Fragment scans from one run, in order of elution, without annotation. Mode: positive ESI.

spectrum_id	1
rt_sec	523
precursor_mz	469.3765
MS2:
467.383 = 100, 184.891 = 88, 469.373 = 79, 87.046 = 77, 408.359 = 73,
158.962 = 63, 424.727 = 62, 214.095 = 61, 240.140 = 58, 198.971 = 55,
187.098 = 54, 234.946 = 54, 387.774 = 53, 360.245 = 52

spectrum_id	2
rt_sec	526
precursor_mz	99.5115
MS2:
99.509 = 100, 99.094 = 39, 100.010 = 29

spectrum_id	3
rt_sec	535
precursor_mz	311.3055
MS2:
311.304 = 100, 175.110 = 42, 80.949 = 37, 195.137 = 37, 140.148 = 34,
90.974 = 33, 292.224 = 31, 251.076 = 30, 196.080 = 29, 309.333 = 26,
243.942 = 25, 140.113 = 24, 111.119 = 24, 124.087 = 23

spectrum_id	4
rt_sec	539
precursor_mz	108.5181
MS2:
99.512 = 100, 77.330 = 18, 102.509 = 18

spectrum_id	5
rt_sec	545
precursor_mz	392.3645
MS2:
392.366 = 100, 349.358 = 45, 158.968 = 28, 156.066 = 26, 164.148 = 26,
200.869 = 24, 260.899 = 22, 149.026 = 21, 140.040 = 21, 350.372 = 21,
239.066 = 21, 224.071 = 20, 182.189 = 19, 264.285 = 18

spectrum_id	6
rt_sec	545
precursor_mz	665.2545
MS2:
520.206 = 100, 622.263 = 73, 550.234 = 71, 441.303 = 61, 184.885 = 54,
350.341 = 52, 320.868 = 50, 599.440 = 50, 226.960 = 48, 362.918 = 48,
206.002 = 46, 351.149 = 46, 424.372 = 45, 550.859 = 45

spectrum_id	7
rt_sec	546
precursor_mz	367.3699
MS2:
367.367 = 100, 231.068 = 39, 139.154 = 32, 365.139 = 27, 136.071 = 25,
156.170 = 24, 252.872 = 23, 211.237 = 23, 298.872 = 23, 334.285 = 23,
346.844 = 21, 243.113 = 21, 300.799 = 21, 198.879 = 20

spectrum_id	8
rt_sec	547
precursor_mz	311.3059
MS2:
311.306 = 100, 90.976 = 28, 117.961 = 28, 170.962 = 28, 169.086 = 26,
289.765 = 26, 152.151 = 26, 244.846 = 25, 166.118 = 23, 241.850 = 23,
167.103 = 22, 251.092 = 22, 294.284 = 22, 309.212 = 22

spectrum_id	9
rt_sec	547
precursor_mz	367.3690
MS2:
367.368 = 100, 365.137 = 21, 239.217 = 17, 136.013 = 17, 209.193 = 17,
326.124 = 17, 184.883 = 15, 82.948 = 15, 184.902 = 14, 200.858 = 13,
216.926 = 13, 351.316 = 13, 96.089 = 13, 207.174 = 13

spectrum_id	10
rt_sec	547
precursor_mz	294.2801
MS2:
294.284 = 100, 90.976 = 56, 226.952 = 53, 137.137 = 45, 158.964 = 43,
123.018 = 28, 259.039 = 26, 141.098 = 26, 103.073 = 25, 265.252 = 25,
101.095 = 23, 95.086 = 20, 221.226 = 17, 272.735 = 17

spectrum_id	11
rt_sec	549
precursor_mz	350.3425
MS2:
350.343 = 100, 283.153 = 5, 98.105 = 5, 348.323 = 4, 111.115 = 4,
151.111 = 4, 137.130 = 4, 175.150 = 4, 321.316 = 4, 95.089 = 4,
333.344 = 4, 184.896 = 3, 210.117 = 3, 216.933 = 3

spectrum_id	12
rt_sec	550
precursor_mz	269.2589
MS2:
269.261 = 100, 172.095 = 33, 82.945 = 17, 195.215 = 16, 211.199 = 16,
209.136 = 16, 155.061 = 15, 226.247 = 14, 135.004 = 14, 207.208 = 14,
154.058 = 13, 226.282 = 12, 208.099 = 12, 223.152 = 11

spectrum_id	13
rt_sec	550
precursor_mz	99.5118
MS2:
98.004 = 100, 88.001 = 91, 80.936 = 59, 76.913 = 8

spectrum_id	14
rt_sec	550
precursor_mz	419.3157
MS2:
149.024 = 100, 137.114 = 55, 193.007 = 41, 232.903 = 41, 85.099 = 40,
376.400 = 40, 372.326 = 37, 417.186 = 37, 282.986 = 36, 352.801 = 36,
226.948 = 35, 348.329 = 32, 315.304 = 32, 419.316 = 32

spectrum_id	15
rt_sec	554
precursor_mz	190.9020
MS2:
90.976 = 100, 131.094 = 75, 167.080 = 75, 108.076 = 74, 165.102 = 71,
111.067 = 42, 190.905 = 33

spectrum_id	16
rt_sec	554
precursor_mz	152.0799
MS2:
152.081 = 100, 123.095 = 49, 110.067 = 48

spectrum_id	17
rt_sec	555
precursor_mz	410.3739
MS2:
410.374 = 100, 376.321 = 37, 338.336 = 23, 348.325 = 20, 365.358 = 20,
367.371 = 19, 132.990 = 17, 223.090 = 17, 80.948 = 17, 177.168 = 17,
207.216 = 17, 240.208 = 16, 147.050 = 16, 382.359 = 15

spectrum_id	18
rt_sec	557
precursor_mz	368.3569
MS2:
368.353 = 100, 184.888 = 58, 143.119 = 45, 86.101 = 41, 366.689 = 35,
151.147 = 34, 224.083 = 34, 323.298 = 34, 310.070 = 33, 141.027 = 32,
217.091 = 30, 80.947 = 29, 182.149 = 28, 324.321 = 28

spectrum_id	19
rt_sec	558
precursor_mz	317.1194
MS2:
317.116 = 100, 115.058 = 35, 199.148 = 31, 184.888 = 30, 278.137 = 29,
315.216 = 28, 189.099 = 27, 315.131 = 26, 107.967 = 24, 237.106 = 23,
315.177 = 22, 204.865 = 20, 276.217 = 19, 275.923 = 15

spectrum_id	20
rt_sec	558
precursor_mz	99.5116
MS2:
99.056 = 100

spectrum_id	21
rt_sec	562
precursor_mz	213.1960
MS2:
213.193 = 100, 119.967 = 64, 145.108 = 62, 195.093 = 43, 196.124 = 40,
170.098 = 39, 95.062 = 36, 127.030 = 36, 196.205 = 36, 113.106 = 35,
170.186 = 30, 155.056 = 29

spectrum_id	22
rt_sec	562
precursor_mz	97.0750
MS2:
97.076 = 100, 97.162 = 9

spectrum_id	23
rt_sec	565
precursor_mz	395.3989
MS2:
395.399 = 100, 393.356 = 50, 90.978 = 46, 158.963 = 45, 283.283 = 33,
393.847 = 33, 226.949 = 33, 80.949 = 25, 135.001 = 24, 376.346 = 24,
393.366 = 23, 140.000 = 23, 315.181 = 23, 353.328 = 23

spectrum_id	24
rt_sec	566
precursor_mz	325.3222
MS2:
325.321 = 100, 90.975 = 23, 261.898 = 11, 191.199 = 10, 309.296 = 10,
107.965 = 10, 256.970 = 9, 111.113 = 9, 158.965 = 8, 97.103 = 8,
152.151 = 8, 310.301 = 8, 171.142 = 8, 113.130 = 8

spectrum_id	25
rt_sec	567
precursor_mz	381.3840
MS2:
381.384 = 100, 338.342 = 36, 337.079 = 27, 365.320 = 24, 379.414 = 24,
133.105 = 23, 364.313 = 23, 90.975 = 23, 243.939 = 22, 136.075 = 22,
182.896 = 22, 180.179 = 21, 224.077 = 19, 321.317 = 19

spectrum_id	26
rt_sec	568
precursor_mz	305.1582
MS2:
305.157 = 100, 200.059 = 14, 90.976 = 14, 173.077 = 12, 245.101 = 11,
166.100 = 10, 229.882 = 10, 197.033 = 9, 280.902 = 9, 238.900 = 8,
263.048 = 8, 303.143 = 7, 235.215 = 1

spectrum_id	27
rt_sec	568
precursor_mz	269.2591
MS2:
269.261 = 100, 161.093 = 29, 230.144 = 26, 186.112 = 22, 98.918 = 21,
172.090 = 21, 226.253 = 21, 226.153 = 20, 211.127 = 20, 224.116 = 20,
110.076 = 18, 253.141 = 18, 224.187 = 18, 169.192 = 15

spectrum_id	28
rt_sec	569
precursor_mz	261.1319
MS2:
261.133 = 100, 126.033 = 15, 218.141 = 13, 204.109 = 13, 164.079 = 13,
120.989 = 11, 186.126 = 11, 161.078 = 11, 218.167 = 11, 90.978 = 11,
194.017 = 11, 175.116 = 9, 202.139 = 9, 171.090 = 8

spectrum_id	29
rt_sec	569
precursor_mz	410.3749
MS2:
410.372 = 100, 393.354 = 41, 348.331 = 38, 376.361 = 38, 195.187 = 31,
216.924 = 31, 170.111 = 30, 376.323 = 30, 240.073 = 26, 193.201 = 26,
213.198 = 25, 274.877 = 24, 354.158 = 24, 128.111 = 23

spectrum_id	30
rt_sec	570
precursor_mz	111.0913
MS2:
111.091 = 100, 97.009 = 19, 94.065 = 15, 97.062 = 14

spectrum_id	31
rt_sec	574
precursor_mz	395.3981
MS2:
395.399 = 100, 393.226 = 51, 393.368 = 48, 351.344 = 41, 90.975 = 41,
199.842 = 31, 362.309 = 31, 95.082 = 27, 141.018 = 26, 172.090 = 26,
281.252 = 25, 158.962 = 24, 243.942 = 24, 350.368 = 24

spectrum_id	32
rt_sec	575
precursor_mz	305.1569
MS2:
305.157 = 100, 303.135 = 35, 190.019 = 25, 216.895 = 22, 201.103 = 21,
249.136 = 21, 303.104 = 21, 292.200 = 18, 218.914 = 16, 214.084 = 13,
261.153 = 11, 111.010 = 3, 127.955 = 3, 194.887 = 3

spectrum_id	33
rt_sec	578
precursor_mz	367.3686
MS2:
367.366 = 100, 184.888 = 32, 182.058 = 20, 129.105 = 19, 279.771 = 19,
137.130 = 18, 298.233 = 17, 80.947 = 16, 125.091 = 16, 300.948 = 15,
97.103 = 15, 322.269 = 15, 238.240 = 14, 351.343 = 14

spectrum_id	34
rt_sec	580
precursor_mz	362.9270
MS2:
226.951 = 100, 90.976 = 81, 158.963 = 72, 361.151 = 54, 197.067 = 33,
251.136 = 31, 360.200 = 31, 171.095 = 29, 221.179 = 27, 118.970 = 26,
140.047 = 26, 199.969 = 25, 226.971 = 24, 229.063 = 24

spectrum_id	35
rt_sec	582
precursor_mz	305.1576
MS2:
305.157 = 100, 303.136 = 13, 120.076 = 13, 289.187 = 12, 113.056 = 11,
248.149 = 11, 263.190 = 9, 100.919 = 9, 158.958 = 9, 246.161 = 9,
162.124 = 8, 174.130 = 8, 165.115 = 8, 263.142 = 7

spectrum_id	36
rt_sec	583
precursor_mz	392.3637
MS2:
392.365 = 100, 349.362 = 46, 97.098 = 31, 166.164 = 31, 375.327 = 31,
271.155 = 30, 158.970 = 26, 375.382 = 26, 167.034 = 25, 177.163 = 24,
340.703 = 24, 206.896 = 23, 222.879 = 22, 263.242 = 21

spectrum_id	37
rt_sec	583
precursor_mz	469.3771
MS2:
469.377 = 100, 216.923 = 18, 467.410 = 13, 467.277 = 10, 355.158 = 9,
268.113 = 9, 111.113 = 9, 184.889 = 9, 352.807 = 8, 107.965 = 8,
258.931 = 8, 422.073 = 8, 336.934 = 8, 206.876 = 7

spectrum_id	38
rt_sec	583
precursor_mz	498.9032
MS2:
226.952 = 100, 362.936 = 38, 219.196 = 35, 155.101 = 32, 208.894 = 31,
312.926 = 31, 388.323 = 31, 173.075 = 29, 158.965 = 28, 80.949 = 27,
135.002 = 27, 476.174 = 26, 315.958 = 24, 422.894 = 23

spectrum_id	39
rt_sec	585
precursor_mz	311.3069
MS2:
311.304 = 100, 142.170 = 24, 106.951 = 22, 111.115 = 21, 204.140 = 20,
227.204 = 20, 245.117 = 19, 90.977 = 18, 242.934 = 18, 252.152 = 18,
239.279 = 18, 100.118 = 18, 150.015 = 18, 268.086 = 17

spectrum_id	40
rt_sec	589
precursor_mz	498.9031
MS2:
226.952 = 100, 158.961 = 36, 90.975 = 18, 239.116 = 15, 471.340 = 14,
465.197 = 13, 104.992 = 13, 362.924 = 13, 352.402 = 12, 365.061 = 12,
339.171 = 12, 236.925 = 12, 294.941 = 12, 430.924 = 12

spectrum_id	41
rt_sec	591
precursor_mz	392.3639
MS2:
392.363 = 100, 349.355 = 13, 315.209 = 12, 260.915 = 12, 326.002 = 12,
303.218 = 11, 120.987 = 11, 216.921 = 11, 358.760 = 11, 90.973 = 11,
348.256 = 11, 109.100 = 10, 256.961 = 10, 348.327 = 10

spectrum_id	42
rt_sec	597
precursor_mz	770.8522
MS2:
226.952 = 100, 362.925 = 44, 430.915 = 44, 498.897 = 39, 634.870 = 38,
158.963 = 33, 566.890 = 28, 703.866 = 27, 372.906 = 26, 111.119 = 24,
526.876 = 24, 168.146 = 23, 167.052 = 22, 622.784 = 22

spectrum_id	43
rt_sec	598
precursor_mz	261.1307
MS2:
261.134 = 100, 219.900 = 43, 250.032 = 42, 215.028 = 36, 172.113 = 35,
203.130 = 34, 115.960 = 32, 240.094 = 32, 126.062 = 31, 199.126 = 30,
180.134 = 28, 236.919 = 28, 230.147 = 27, 215.891 = 27

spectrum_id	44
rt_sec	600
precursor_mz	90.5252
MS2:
88.022 = 100, 79.017 = 29, 87.003 = 10, 89.020 = 6, 80.033 = 5,
88.996 = 4, 87.054 = 3, 81.914 = 2

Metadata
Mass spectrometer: maXis
Study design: Skin swabs from Hadza people and from chimpanzees, plus environmental items such as repellents, were profiled by untargeted LC-MS/MS. The design compares skin of different body sites and species against control blanks.
Sample: method: C18 reversed-phase, positive mode, maXis; run type: blank
Title: Skin of the Hadza - C18-LC-MS/MS Positive Polarity
Keywords: food, honey, plants, environment
